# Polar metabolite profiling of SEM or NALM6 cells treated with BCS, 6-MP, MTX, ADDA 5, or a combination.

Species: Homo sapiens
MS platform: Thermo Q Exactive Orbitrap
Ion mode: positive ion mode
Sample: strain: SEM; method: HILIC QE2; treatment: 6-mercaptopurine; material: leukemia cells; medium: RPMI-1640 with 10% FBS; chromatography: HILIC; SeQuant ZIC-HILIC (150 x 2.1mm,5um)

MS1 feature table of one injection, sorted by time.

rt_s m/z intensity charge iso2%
6 136.039 8.6e5 - -
6 122.071 7.2e5 - -
6 120.044 7.0e5 - -
6 119.086 6.7e5 - -
6 125.071 6.6e5 - -
6 166.098 6.5e5 - -
6 113.071 6.1e5 - -
6 138.103 5.6e5 - -
6 136.087 3.6e5 - -
6 95.060 3.1e5 - -
6 126.066 2.8e5 - -
6 111.079 2.7e5 - -
6 195.135 2.5e5 - -
6 74.060 2.5e5 - -
6 84.044 2.4e5 - -
6 134.071 1.8e5 - -
6 130.050 1.8e5 - -
6 180.090 1.5e5 - -
7 138.066 7.2e5 - -
7 151.098 6.4e5 - -
7 97.064 5.0e5 - -
7 154.050 2.3e5 - -
7 152.082 2.2e5 - -
7 190.109 2.2e5 - -
7 152.034 2.1e5 - -
7 124.040 1.5e5 - -
7 137.095 1.5e5 - -
7 97.040 1.3e5 - -
7 110.060 1.3e5 - -
7 164.920 1.3e5 - -
7 164.093 1.2e5 - -
7 94.065 9.8e4 - -
7 183.124 9.7e4 - -
7 125.095 9.6e4 - -
7 194.104 9.5e4 - -
7 154.061 9.1e4 - -
9 110.071 3.7e5 - -
9 138.055 2.6e5 - -
9 149.071 1.5e5 - -
9 141.024 1.3e5 - -
10 75.055 1.9e5 - -
10 76.039 1.6e5 - -
10 101.035 1.3e5 - -
10 170.093 9.8e4 - -
10 114.055 8.6e4 - -
12 101.071 1.1e6 - -
12 85.076 1.0e6 - -
12 103.087 8.1e5 - -
12 126.103 6.4e5 - -
12 111.092 6.1e5 - -
12 112.087 5.3e5 - -
12 102.055 2.9e5 - -
12 87.055 2.8e5 - -
12 128.118 2.6e5 - -
12 142.098 2.4e5 - -
12 89.071 2.0e5 - -
12 130.098 1.9e5 - -
12 128.082 1.9e5 - -
12 129.102 1.7e5 - -
12 127.086 1.5e5 - -
12 113.107 1.5e5 - -
15 354.987 1.2e5 - -
15 128.071 1.0e5 - -
19 256.263 2.9e5 - -
21 122.097 9.7e5 - -
21 137.082 1.8e5 - -
22 271.095 9.6e4 - -
30 144.175 1.9e5 1 -
33 122.097 9.9e5 - -
36 172.133 1.5e5 - -
41 123.092 1.3e5 - -
43 237.196 3.1e5 - -
47 203.062 1.1e5 - -
50 122.097 9.8e5 - -
66 207.018 9.7e4 - -
71 161.107 9.7e4 - -
74 128.954 3.8e5 - -
80 175.123 1.2e5 - -
83 182.191 1.6e5 - -
86 244.933 9.0e4 - -
94 120.066 6.4e5 - -
95 144.982 1.3e5 - -
103 104.071 1.9e5 - -
106 909.545 3.7e5 - -
106 283.078 1.2e5 - -
108 577.519 8.1e5 1 -
108 339.289 3.8e5 1 -
108 100.509 3.3e5 - -
108 90.065 3.2e5 - -
108 884.543 2.9e5 - -
108 930.606 2.8e5 - -
108 862.556 2.0e5 - -
108 864.571 1.9e5 - -
108 860.542 1.8e5 - -
108 100.508 9.7e4 - -
108 194.085 9.6e4 - -
109 902.574 1.1e6 1 -
109 814.559 1.1e6 1 -
109 788.544 1.0e6 1 -
109 762.528 9.5e5 1 30
